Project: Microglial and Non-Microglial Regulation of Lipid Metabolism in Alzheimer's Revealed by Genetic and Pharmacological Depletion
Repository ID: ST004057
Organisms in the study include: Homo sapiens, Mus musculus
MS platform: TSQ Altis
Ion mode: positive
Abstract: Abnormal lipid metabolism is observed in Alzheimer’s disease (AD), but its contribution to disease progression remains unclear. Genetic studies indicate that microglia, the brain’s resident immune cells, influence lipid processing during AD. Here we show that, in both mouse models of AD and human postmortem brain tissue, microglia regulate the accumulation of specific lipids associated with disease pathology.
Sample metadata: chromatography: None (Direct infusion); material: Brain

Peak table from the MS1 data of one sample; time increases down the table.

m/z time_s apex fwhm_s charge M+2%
903.0 27 4.5e5 4 - -
997.1 27 4.3e5 8 - -
622.3 27 1.1e6 4 - -
858.6 27 6.8e5 10 - -
628.6 27 5.1e5 13 - -
718.6 27 5.0e5 15 - -
656.5 27 4.9e5 281 - -
729.9 27 4.1e5 4 - -
926.3 27 3.6e5 4 - -
555.8 28 7.3e5 3 - -
968.5 28 5.1e5 25 - -
719.9 28 4.9e5 7 - -
920.4 28 4.6e5 19 - -
861.7 28 4.3e5 4 - -
700.4 28 1.3e6 10 - -
580.3 28 5.5e5 20 - -
932.4 28 4.8e5 9 - -
714.9 28 4.4e5 5 - -
612.6 28 4.3e5 5 - -
655.0 28 3.9e5 3 - -
696.5 29 3.0e6 4 - -
786.2 29 6.3e5 7 - -
848.1 29 6.1e5 3 - -
660.4 29 5.6e5 25 - -
830.2 29 4.1e5 3 - -
989.7 29 3.6e5 12 - -
937.2 29 3.6e5 3 - -
899.0 29 4.4e5 15 - -
959.6 29 4.1e5 10 - -
914.4 29 4.1e5 4 - -
905.0 29 4.0e5 5 - -
941.7 29 3.7e5 9 - -
668.1 30 6.3e5 4 - -
960.5 30 5.4e5 5 - -
900.4 30 4.3e5 18 - -
866.1 30 3.9e5 9 - -
598.5 30 6.1e5 4 - -
627.6 30 5.2e5 4 - -
957.3 30 4.4e5 7 - -
582.3 30 4.3e5 3 - -
655.4 30 3.9e5 2 - -
732.1 31 6.2e5 9 - -
639.9 31 6.1e5 7 - -
688.3 31 5.1e5 14 - -
630.0 31 5.1e5 14 - -
536.6 31 4.9e5 7 - -
980.5 31 4.6e5 32 - -
998.5 31 3.8e5 31 - -
772.2 31 5.3e5 8 - -
936.6 31 4.1e5 295 - -
626.7 32 5.3e5 7 - -
872.9 32 4.7e5 7 1 -
889.9 32 4.3e5 8 - -
689.8 32 4.1e5 4 - -
554.8 32 8.4e5 11 - -
714.4 32 5.6e5 25 - -
699.4 32 5.6e5 20 - -
934.4 32 5.0e5 11 - -
748.7 32 5.0e5 7 - -
909.2 32 4.7e5 20 - -
863.8 32 4.1e5 6 - -
868.8 32 3.9e5 3 - -
884.7 32 3.7e5 7 - -
720.5 33 1.0e6 3 - -
897.5 33 5.4e5 45 - -
803.2 33 5.2e5 4 - -
821.3 33 5.1e5 7 - -
824.2 33 4.7e5 4 - -
927.2 33 3.9e5 10 - -
727.9 33 3.8e5 6 - -
710.4 33 1.3e6 5 - -
752.3 33 6.6e5 18 - -
513.7 33 5.6e5 4 - -
665.0 33 4.5e5 9 - -
919.0 33 4.4e5 20 - -
928.1 33 4.0e5 4 - -
609.7 33 4.0e5 2 - -
743.8 33 3.7e5 5 - -
858.2 33 3.7e5 9 - -
642.4 34 9.2e5 8 - -
878.6 34 8.6e5 6 - -
555.7 34 5.1e5 5 - -
890.6 34 4.6e5 10 - -
685.8 34 4.2e5 3 - -
983.6 34 3.9e5 11 - -
691.1 34 1.0e6 4 - -
724.7 34 7.3e5 8 - -
912.5 34 7.1e5 3 1 -
733.2 34 5.3e5 5 - -
987.6 34 4.5e5 15 - -
923.5 34 4.1e5 12 - -
977.3 34 3.7e5 12 - -
881.8 35 5.0e5 10 - -
864.8 35 4.6e5 3 - -
685.0 35 4.2e5 4 - -
533.7 35 3.5e5 3 - -
746.3 35 6.2e5 8 - -
856.5 35 4.7e5 327 - -
624.2 35 4.6e5 11 - -
719.0 35 4.6e5 5 - -
600.0 36 1.4e6 3 - -
599.3 36 1.1e6 4 1 -
982.4 36 6.6e5 6 - -
943.9 36 5.5e5 3 - -
981.5 36 5.3e5 9 - -
586.6 36 4.7e5 3 - -
827.9 36 4.6e5 11 - -
968.3 36 3.9e5 13 - -
584.4 36 5.4e5 7 - -
867.9 36 4.7e5 7 - -
826.1 36 4.3e5 6 - -
830.2 36 4.3e5 11 - -
882.9 36 4.1e5 8 - -
526.9 37 6.9e5 13 - -
831.0 37 4.8e5 4 - -
963.7 37 4.1e5 26 - -
747.1 37 6.1e5 6 - -
687.1 37 5.3e5 5 - -
690.7 37 4.5e5 5 - -
937.6 37 4.5e5 26 1 -
684.2 37 4.2e5 7 - -
919.7 37 4.1e5 6 - -
990.4 37 3.8e5 20 - -
988.5 37 3.5e5 20 - -
915.4 38 8.6e5 5 1 -
753.6 38 8.4e5 8 - -
585.1 38 7.8e5 23 - -
914.5 38 7.0e5 7 - -
867.1 38 4.9e5 6 - -
920.9 38 4.2e5 5 - -
959.1 38 3.9e5 4 - -
644.3 38 8.6e5 6 - -
646.3 38 6.2e5 40 - -
688.6 38 5.7e5 7 - -
758.0 38 5.6e5 4 - -
888.5 38 4.4e5 11 - -
915.0 38 4.3e5 8 - -
868.9 38 4.3e5 4 - -
912.2 38 3.7e5 9 - -
763.2 39 6.3e5 4 - -
890.4 39 5.5e5 12 - -
581.0 39 5.1e5 12 - -
967.5 39 4.9e5 290 - -
924.0 39 4.3e5 4 1 -
843.3 39 4.1e5 2 - -
954.7 39 3.9e5 7 - -
935.7 39 3.8e5 8 - -
894.6 39 6.6e5 3 1 -
893.5 39 5.8e5 8 - -
691.9 40 8.2e5 3 - -
579.3 40 6.3e5 35 - -
622.8 40 4.7e5 3 - -
846.7 40 4.3e5 4 - -
955.5 40 4.0e5 35 - -
957.4 40 3.9e5 10 - -
983.4 40 3.8e5 268 - -
906.2 40 3.6e5 3 - -
963.2 40 3.6e5 8 - -
903.6 40 5.7e5 14 - -
727.4 40 5.5e5 18 - -
942.5 40 4.7e5 22 - -
853.1 40 4.3e5 5 - -
659.0 40 4.2e5 8 - -
911.8 40 4.0e5 9 - -
956.8 40 4.0e5 9 - -
976.6 40 3.8e5 26 - -
986.7 40 3.7e5 4 - -
973.9 40 3.7e5 12 - -
584.2 41 6.6e5 23 - -
854.7 41 5.6e5 4 - -
886.5 41 5.0e5 8 - -
889.4 41 4.1e5 19 - -
623.8 41 4.0e5 14 - -
939.1 41 3.6e5 4 - -
673.4 41 7.4e5 19 - -
624.4 41 5.8e5 19 - -
718.2 41 5.1e5 18 - -
823.9 41 4.3e5 4 - -
986.5 42 6.8e5 4 - -
778.4 42 6.1e5 8 - -
558.0 42 5.2e5 2 - -
866.5 42 5.1e5 286 - -
993.6 42 4.2e5 274 - -
703.9 42 4.0e5 4 - -
583.2 42 1.0e6 18 - -
806.1 42 5.2e5 5 - -
728.5 42 4.9e5 25 - -
996.7 42 4.4e5 3 - -
595.2 43 3.5e6 58 - -
596.3 43 2.4e6 17 - -
597.3 43 2.3e6 3 - -
598.3 43 1.6e6 3 1 -
959.5 43 5.7e5 15 - -
534.7 43 5.6e5 12 - -
960.4 43 5.5e5 9 - -
916.2 43 4.2e5 6 - -
686.6 43 5.3e5 9 - -
844.2 43 5.2e5 20 - -
619.9 43 4.8e5 3 - -
969.5 43 4.5e5 5 - -
964.6 43 4.5e5 18 - -
521.6 43 4.5e5 6 - -
862.4 43 4.3e5 16 - -
872.4 43 4.2e5 33 - -
672.0 43 4.2e5 9 - -
756.9 43 4.1e5 5 - -
537.3 44 8.5e5 47 - -
666.7 44 5.8e5 8 - -
777.7 44 4.8e5 5 - -
786.9 44 4.7e5 4 - -
996.0 44 4.4e5 6 - -
857.0 44 4.0e5 6 - -
643.8 44 3.9e5 5 - -
901.3 44 3.9e5 6 - -
509.2 44 2.8e6 34 1 -
592.4 44 6.5e5 3 - -
915.5 44 5.5e5 276 - -
655.6 44 5.3e5 12 - -
542.5 44 5.1e5 4 - -
869.7 44 5.0e5 30 - -
803.3 44 4.8e5 6 - -
688.4 44 4.8e5 271 - -
899.6 44 4.5e5 3 - -
876.7 44 4.2e5 5 - -
905.4 44 3.9e5 20 - -
937.2 44 3.8e5 7 - -
507.2 45 1.5e6 5 - -
733.5 45 5.8e5 271 - -
778.7 45 4.6e5 3 - -
987.7 45 4.6e5 11 - -
609.8 45 4.3e5 5 - -
858.0 45 4.3e5 4 - -
566.3 45 1.4e6 45 - -
828.3 45 5.0e5 3 - -
629.3 46 1.7e6 12 - -
523.4 46 1.2e6 3 - -
927.6 46 1.1e6 8 - -
926.7 46 9.0e5 5 1 -
557.2 46 8.3e5 40 - -
925.5 46 6.6e5 4 - -
719.1 46 5.5e5 6 - -
612.6 46 4.8e5 5 - -
776.7 46 4.7e5 6 - -
620.9 46 4.7e5 4 - -
869.3 46 4.6e5 15 - -
646.8 46 4.6e5 4 - -
959.9 46 4.1e5 5 - -
890.9 46 3.5e5 7 - -
594.3 46 8.5e5 41 - -
962.8 46 8.3e5 10 - -
600.8 46 6.4e5 7 - -
965.5 46 4.9e5 264 - -
923.4 46 4.5e5 281 - -
933.7 46 4.3e5 273 - -
977.7 46 4.0e5 19 - -
579.4 47 5.7e5 20 - -
852.0 47 4.3e5 4 - -
857.7 47 3.7e5 8 - -
561.5 47 8.2e5 6 - -
725.0 47 7.3e5 6 - -
685.4 47 5.8e5 261 - -
579.8 47 5.2e5 3 - -
954.4 47 4.6e5 263 - -
900.6 47 4.1e5 10 - -
957.3 47 4.0e5 3 1 -
520.3 48 9.7e5 12 - -
902.7 48 8.8e5 19 - -
901.7 48 8.5e5 13 - -
729.2 48 5.6e5 5 - -
623.8 48 4.4e5 8 - -
924.4 48 4.0e5 289 - -
994.5 48 3.6e5 32 - -
627.3 48 1.1e6 11 - -
806.9 48 9.7e5 3 - -
556.3 48 8.3e5 28 - -
760.9 48 6.9e5 7 - -
626.7 48 6.1e5 3 - -
826.2 48 5.0e5 13 - -
689.8 48 3.8e5 4 - -
941.4 48 3.7e5 30 - -
778.9 49 5.4e5 4 - -
687.1 49 5.2e5 4 - -
699.2 49 4.5e5 3 - -
969.6 49 3.8e5 256 - -
937.9 49 3.7e5 6 - -
716.1 49 3.7e5 5 - -
984.4 49 3.6e5 263 - -
726.6 49 4.7e5 2 - -
906.6 49 4.2e5 261 - -
601.3 50 1.1e6 291 - -
599.2 50 9.4e5 17 - -
511.2 50 8.1e5 13 - -
996.4 50 7.5e5 268 - -
668.1 50 6.7e5 3 - -
666.8 50 5.4e5 7 - -
995.5 50 4.8e5 11 - -
591.9 50 4.6e5 4 - -
827.2 50 4.2e5 3 - -
888.2 50 3.6e5 8 - -
896.8 50 5.1e5 8 - -
568.4 51 1.2e6 38 - -
830.9 51 5.6e5 5 - -
863.4 51 5.1e5 24 - -
806.7 51 4.9e5 4 - -
933.1 51 4.8e5 5 - -
718.1 51 4.4e5 256 - -
967.1 51 4.2e5 4 - -
877.2 51 4.2e5 8 - -
505.2 51 2.6e6 15 - -
506.2 51 1.5e6 6 - -
504.3 51 9.3e5 7 - -
542.3 51 7.3e5 16 - -
898.4 51 5.1e5 9 - -
862.7 51 4.7e5 6 - -
889.5 51 4.5e5 259 - -
855.3 51 4.5e5 4 - -
951.1 51 4.1e5 6 1 -
953.4 51 3.9e5 30 - -
871.1 51 3.9e5 16 - -
551.0 52 1.1e6 6 - -
532.0 52 5.4e5 4 - -
714.4 52 5.2e5 261 - -
644.9 52 5.0e5 6 - -
988.6 52 4.7e5 262 - -
718.5 52 4.5e5 8 - -
960.5 52 3.9e5 261 - -
941.6 52 3.7e5 11 - -
600.9 52 7.3e5 7 - -
641.1 52 6.2e5 5 - -
620.9 52 5.7e5 7 - -
962.1 52 4.5e5 7 - -
777.9 52 3.6e5 3 - -
631.2 53 1.2e6 5 - -
621.5 53 9.1e5 5 - -
665.4 53 6.1e5 18 - -
557.7 53 5.7e5 10 - -
584.8 53 5.7e5 6 - -
699.4 53 5.4e5 258 - -
867.4 53 5.4e5 274 - -
884.5 53 5.1e5 294 - -
808.2 53 5.0e5 3 - -
752.7 53 4.9e5 5 - -
860.2 53 4.6e5 12 - -
966.1 53 4.2e5 4 - -
919.5 53 3.9e5 11 - -
585.3 53 9.8e5 21 - -
538.6 53 6.5e5 3 - -
820.1 53 6.0e5 5 1 -
883.1 53 4.9e5 7 - -
913.1 53 4.2e5 4 - -
970.8 53 3.9e5 260 - -
991.6 53 3.5e5 268 1 -
672.4 54 7.1e5 251 - -
537.7 54 7.0e5 4 - -
526.3 54 6.8e5 12 - -
536.6 54 6.7e5 4 - -
628.0 54 6.6e5 252 - -
655.3 54 6.4e5 265 - -
732.5 54 5.7e5 267 - -
729.5 54 5.3e5 253 - -
622.8 54 5.2e5 6 - -
957.6 54 4.9e5 261 - -
714.0 54 4.8e5 10 - -
644.0 54 4.8e5 250 - -
748.1 54 4.8e5 4 - -
895.6 54 4.6e5 4 - -
728.0 54 4.5e5 4 - -
744.7 54 4.1e5 6 - -
998.2 54 3.9e5 10 - -
903.7 54 3.9e5 251 - -
715.6 54 8.1e5 4 1 -
749.8 54 6.6e5 3 - -
687.4 54 6.5e5 252 - -
621.3 54 5.9e5 248 - -
728.6 54 4.8e5 8 - -
897.9 54 4.4e5 8 - -
871.6 54 4.1e5 18 - -
834.3 55 5.5e5 4 - -
916.5 55 4.5e5 10 - -
980.5 55 4.2e5 269 - -
984.0 55 4.0e5 8 - -
918.9 55 3.9e5 5 - -
887.4 55 3.7e5 10 - -
763.5 55 1.3e6 5 - -
660.6 55 5.6e5 8 - -
578.7 55 5.4e5 11 - -
984.9 55 4.7e5 10 - -
949.7 55 4.6e5 10 - -
961.3 55 4.4e5 10 - -
704.0 55 4.3e5 10 - -
608.7 55 4.1e5 3 - -
786.0 55 3.5e5 5 - -
668.5 56 1.9e6 251 - -
824.5 56 9.4e5 281 - -
610.3 56 6.1e5 264 - -
626.7 56 5.7e5 8 - -
717.0 56 5.1e5 5 - -
729.1 56 4.9e5 247 - -
989.4 56 3.5e5 5 - -
639.3 56 1.4e6 252 - -
